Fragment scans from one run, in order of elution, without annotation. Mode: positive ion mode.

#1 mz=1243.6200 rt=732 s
<pre>
(510.1570, 3);
(565.4003, 3);
(621.3156, 66);
(622.3278, 100);
(623.3322, 54)
</pre>

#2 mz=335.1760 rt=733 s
<pre>
(193.1362, 2);
(197.1221, 2);
(205.0698, 4);
(213.1594, 7);
(215.1653, 8);
(223.0285, 21);
(243.1786, 40);
(253.2331, 3);
(255.2974, 2);
(271.2024, 37);
(277.1276, 8);
(279.1246, 100);
(281.1309, 8);
(305.2082, 2)
</pre>

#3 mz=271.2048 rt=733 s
<pre>
(121.0806, 7);
(159.0294, 40);
(187.1734, 2);
(213.1336, 4);
(215.0926, 100);
(241.2827, 2)
</pre>

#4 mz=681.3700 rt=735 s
<pre>
(580.3363, 2);
(621.3596, 26);
(622.2927, 100);
(625.3496, 9);
(639.3105, 21);
(645.2782, 3);
(663.3976, 4)
</pre>

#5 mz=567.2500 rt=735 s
<pre>
(147.1153, 2);
(159.0806, 4);
(215.1425, 5);
(216.1464, 8);
(217.1487, 4);
(223.0514, 11);
(224.0550, 8);
(225.0565, 3);
(239.0501, 3);
(271.2059, 3);
(272.2086, 7);
(273.2116, 6);
(279.1145, 10);
(280.1176, 12);
(281.1200, 9);
(336.1797, 3);
(337.1834, 4);
(377.0913, 14);
(378.0953, 18);
(379.0935, 6);
(399.0656, 3);
(430.8946, 2);
(454.1212, 8);
(455.1287, 21);
(509.1715, 4);
(510.1886, 20);
(511.1910, 67);
(567.2535, 100)
</pre>

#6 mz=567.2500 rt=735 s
<pre>
(216.1191, 2);
(271.2173, 3);
(272.1817, 4);
(273.2204, 4);
(279.0588, 3);
(280.1022, 3);
(335.2883, 4);
(336.1785, 7);
(337.2571, 6);
(454.1175, 3);
(455.1139, 3);
(509.2329, 5);
(510.2302, 44);
(511.2021, 100)
</pre>

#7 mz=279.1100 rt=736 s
<pre>
(149.1044, 5);
(159.0802, 4);
(187.1277, 7);
(193.1107, 5);
(197.1023, 4);
(199.1935, 3);
(205.0250, 30);
(215.0981, 33);
(221.0808, 3);
(223.0631, 100);
(225.1666, 4);
(261.1233, 3)
</pre>

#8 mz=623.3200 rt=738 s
<pre>
(147.1167, 2);
(148.1202, 1);
(223.0522, 1);
(244.9971, 2);
(247.0022, 1);
(272.2070, 1);
(280.1188, 1);
(296.1118, 1);
(321.0291, 1);
(322.0326, 1);
(377.0911, 1);
(378.0947, 1);
(379.0962, 1);
(433.1538, 5);
(434.1567, 13);
(435.1597, 11);
(455.1279, 1);
(510.1858, 1);
(511.1929, 2);
(567.2507, 1);
(623.3166, 100)
</pre>

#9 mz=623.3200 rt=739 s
<pre>
(215.1357, 3);
(216.1432, 3);
(241.2319, 3);
(242.2371, 5);
(243.2185, 3);
(271.2527, 5);
(272.2416, 9);
(273.2104, 5);
(279.0760, 3);
(280.0901, 3);
(281.1285, 2);
(335.1174, 5);
(336.1960, 9);
(337.1897, 9);
(433.1572, 5);
(434.1751, 10);
(435.1720, 7);
(455.1845, 3);
(509.2470, 3);
(510.2118, 15);
(511.2139, 31);
(565.4163, 3);
(566.3038, 26);
(567.2454, 100);
(567.8721, 3);
(623.3129, 80)
</pre>

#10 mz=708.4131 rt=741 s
<pre>
(257.9542, 4);
(321.0248, 11);
(405.3811, 9);
(408.0132, 4);
(428.4379, 5);
(437.2290, 7);
(455.3583, 25);
(502.4293, 25);
(510.5868, 15);
(534.1967, 3);
(621.3976, 100);
(622.3704, 85);
(623.5760, 8);
(624.4810, 11);
(643.1803, 24);
(648.6522, 11);
(650.1324, 12);
(663.0032, 11);
(670.3817, 8);
(690.4534, 4);
(691.5094, 38);
(695.2396, 7)
</pre>

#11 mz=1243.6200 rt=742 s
<pre>
(510.3170, 2);
(565.6091, 3);
(566.3676, 4);
(621.2955, 50);
(622.3447, 100);
(623.3361, 62)
</pre>

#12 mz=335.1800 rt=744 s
<pre>
(197.1520, 3);
(205.0041, 4);
(213.1258, 7);
(215.1451, 8);
(223.0694, 23);
(243.1433, 35);
(271.1497, 43);
(277.1068, 9);
(279.0752, 100);
(281.1893, 8);
(283.1183, 2);
(305.1653, 3);
(317.3213, 4)
</pre>

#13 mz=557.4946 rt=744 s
<pre>
(257.0214, 87);
(258.0249, 2);
(557.4950, 100)
</pre>

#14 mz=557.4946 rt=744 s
<pre>
(257.0043, 10);
(258.0720, 1);
(259.0047, 1);
(501.2443, 1);
(557.4971, 100)
</pre>

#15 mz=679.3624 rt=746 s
<pre>
(269.2978, 8);
(283.3454, 5);
(309.8912, 9);
(359.7704, 6);
(509.3651, 4);
(514.4482, 4);
(547.3658, 6);
(594.2726, 24);
(595.1569, 8);
(616.2762, 8);
(618.2014, 5);
(619.6135, 11);
(621.3270, 27);
(636.6266, 2);
(637.5391, 5);
(645.3093, 12);
(647.5475, 8);
(652.5686, 5);
(653.8727, 5);
(661.3657, 11);
(662.5228, 50);
(679.3666, 100)
</pre>

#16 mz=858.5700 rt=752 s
<pre>
(505.1865, 33);
(558.5051, 11);
(560.3000, 14);
(603.9973, 19);
(640.4719, 23);
(721.3723, 32);
(740.3294, 13);
(741.0741, 12);
(773.0578, 77);
(774.0907, 53);
(776.3504, 18);
(781.2958, 19);
(791.5314, 16);
(794.7761, 33);
(795.5703, 11);
(798.3326, 53);
(799.6509, 16);
(800.4146, 75);
(801.3723, 40);
(802.5414, 23);
(813.9626, 37);
(820.4564, 15);
(822.4634, 28);
(823.3556, 17);
(832.5815, 17);
(837.9243, 12);
(840.1550, 100);
(840.8602, 19)
</pre>

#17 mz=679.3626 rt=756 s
<pre>
(292.0856, 4);
(303.2775, 4);
(310.1783, 4);
(323.1863, 3);
(359.9516, 5);
(397.2003, 4);
(421.4197, 13);
(433.4764, 4);
(451.1444, 5);
(459.2426, 3);
(473.5693, 5);
(539.3806, 4);
(547.0425, 3);
(549.5183, 5);
(573.5172, 4);
(594.1808, 25);
(615.8304, 7);
(618.7490, 4);
(619.5200, 10);
(621.1487, 43);
(621.9901, 7);
(633.3196, 5);
(635.0490, 16);
(636.2297, 6);
(643.2605, 10);
(647.5160, 6);
(661.5074, 68);
(662.5682, 100)
</pre>

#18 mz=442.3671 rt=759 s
<pre>
(219.2009, 11);
(256.9510, 12);
(306.2769, 6);
(309.3172, 2);
(313.2452, 68);
(330.2282, 3);
(343.2615, 3);
(357.2913, 20);
(358.1169, 3);
(368.2278, 26);
(369.2126, 100);
(369.9609, 2);
(382.2438, 11);
(383.0721, 8);
(384.2289, 9);
(385.1887, 11);
(399.4648, 3);
(401.4944, 3);
(402.3252, 3);
(404.7340, 3);
(406.3349, 2);
(424.3514, 30);
(425.2663, 29);
(425.9423, 3);
(433.3359, 4);
(433.9608, 4)
</pre>

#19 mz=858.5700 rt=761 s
<pre>
(573.1683, 15);
(610.1796, 15);
(640.4401, 19);
(644.3047, 21);
(660.8862, 19);
(661.5668, 26);
(721.7120, 43);
(723.1562, 18);
(738.2397, 27);
(741.3211, 25);
(763.5249, 16);
(773.2982, 100);
(774.0726, 48);
(781.6298, 50);
(782.2643, 16);
(787.1887, 30);
(789.6323, 15);
(794.4958, 21);
(798.4022, 73);
(799.3176, 29);
(800.3253, 47);
(801.3796, 47);
(802.4683, 24);
(814.9084, 24);
(821.8179, 29);
(839.9163, 46);
(840.6826, 33);
(841.6235, 53)
</pre>

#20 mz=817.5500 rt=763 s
<pre>
(632.3365, 5);
(687.7965, 11);
(688.4236, 100);
(732.3995, 2);
(744.3797, 45);
(759.4630, 3);
(799.7386, 4);
(800.5720, 15)
</pre>

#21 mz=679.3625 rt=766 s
<pre>
(255.0730, 3);
(378.7321, 3);
(421.3745, 9);
(470.2841, 3);
(536.2830, 3);
(547.3333, 3);
(563.4221, 4);
(567.2172, 5);
(580.4434, 3);
(591.5052, 3);
(593.6437, 3);
(594.5273, 11);
(597.3174, 4);
(604.6046, 4);
(617.8153, 4);
(619.1888, 18);
(621.3891, 25);
(623.4167, 3);
(635.2216, 6);
(641.3067, 3);
(643.1656, 14);
(649.1285, 4);
(659.0201, 2);
(661.5016, 37);
(662.4964, 100);
(670.4694, 4);
(671.1286, 7);
(677.2291, 4)
</pre>

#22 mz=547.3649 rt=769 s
<pre>
(210.2420, 5);
(237.2059, 9);
(329.2317, 22);
(337.3267, 21);
(338.1120, 10);
(413.2345, 4);
(417.1955, 5);
(431.3466, 3);
(433.3142, 5);
(459.3942, 6);
(462.3394, 16);
(463.1016, 7);
(465.8673, 3);
(484.3674, 5);
(487.1352, 24);
(488.4254, 8);
(489.4098, 17);
(491.3252, 8);
(502.6615, 3);
(503.5229, 4);
(505.3286, 6);
(506.4751, 5);
(511.2639, 13);
(515.3548, 9);
(528.4543, 8);
(529.4127, 42);
(530.4637, 100);
(538.4545, 8)
</pre>

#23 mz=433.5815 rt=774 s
<pre>
(85.1221, 2);
(127.1215, 2);
(133.0616, 100);
(134.0862, 2);
(141.1801, 3);
(275.1222, 4);
(289.0595, 4);
(320.8857, 5);
(358.3734, 8);
(359.3134, 27);
(374.3105, 6);
(375.3620, 2);
(377.1746, 19);
(397.3935, 4);
(415.4424, 19);
(416.3000, 8)
</pre>

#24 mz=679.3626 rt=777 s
<pre>
(347.3107, 5);
(355.1194, 3);
(395.1089, 3);
(439.3829, 3);
(473.4142, 6);
(488.4058, 3);
(534.7075, 4);
(561.6703, 3);
(589.5284, 4);
(594.3159, 17);
(597.2481, 5);
(603.5226, 4);
(607.3250, 3);
(618.9576, 18);
(619.6375, 9);
(620.6638, 8);
(621.4601, 16);
(623.3607, 14);
(634.8783, 3);
(635.6918, 3);
(640.9688, 3);
(643.3956, 12);
(647.5594, 3);
(652.8865, 3);
(660.6243, 9);
(661.5687, 44);
(662.5155, 100);
(670.3140, 3)
</pre>

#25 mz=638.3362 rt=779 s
<pre>
(256.0155, 4);
(337.0222, 4);
(338.0290, 3);
(393.0869, 9);
(394.0904, 5);
(470.1221, 2);
(525.1817, 10);
(526.1830, 30);
(581.2437, 16);
(582.2454, 100)
</pre>

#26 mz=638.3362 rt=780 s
<pre>
(526.2390, 4);
(553.1365, 3);
(580.4144, 2);
(581.2819, 16);
(582.2463, 100);
(620.3582, 2);
(621.3510, 10);
(629.4253, 4)
</pre>

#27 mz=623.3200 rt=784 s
<pre>
(378.1466, 2);
(510.2517, 5);
(511.2205, 11);
(565.3086, 2);
(566.3129, 23);
(567.2718, 100);
(593.3755, 4)
</pre>

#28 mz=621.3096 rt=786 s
<pre>
(271.1862, 3);
(335.1801, 3);
(377.0797, 4);
(453.1180, 2);
(509.1776, 16);
(565.2403, 100);
(591.2974, 3);
(621.3038, 57)
</pre>

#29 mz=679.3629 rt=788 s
<pre>
(291.0456, 5);
(359.3498, 3);
(514.6271, 3);
(555.0916, 3);
(561.1577, 4);
(563.1278, 3);
(589.1834, 2);
(593.3925, 2);
(594.1075, 13);
(594.9789, 9);
(597.0139, 3);
(598.0813, 4);
(602.1559, 3);
(609.1323, 2);
(616.3746, 3);
(619.1240, 16);
(620.3125, 6);
(621.2332, 20);
(623.1998, 2);
(636.0423, 5);
(641.6152, 4);
(642.8032, 3);
(643.6232, 5);
(644.5168, 4);
(661.4644, 52);
(662.3950, 75);
(670.6144, 3);
(679.3533, 100)
</pre>

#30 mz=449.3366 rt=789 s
<pre>
(121.1428, 19);
(123.1325, 7);
(141.1812, 22);
(142.1624, 20);
(243.0299, 11);
(289.3423, 17);
(290.2650, 16);
(291.2786, 17);
(308.2321, 9);
(309.3105, 8);
(362.8960, 8);
(363.8560, 20);
(364.9373, 15);
(385.9409, 7);
(389.1843, 15);
(390.3298, 10);
(391.1923, 23);
(392.0478, 7);
(393.0172, 19);
(403.4123, 8);
(405.0560, 8);
(407.3249, 9);
(413.1368, 24);
(414.0931, 7);
(421.4875, 99);
(431.4091, 100);
(432.2561, 16);
(449.3417, 99)
</pre>

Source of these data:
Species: Homo sapiens
MS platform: LTQ Velos ETD
Method: LC-MS/MS lipidomics, positive mode
Material: cerebrospinal fluid
Clinical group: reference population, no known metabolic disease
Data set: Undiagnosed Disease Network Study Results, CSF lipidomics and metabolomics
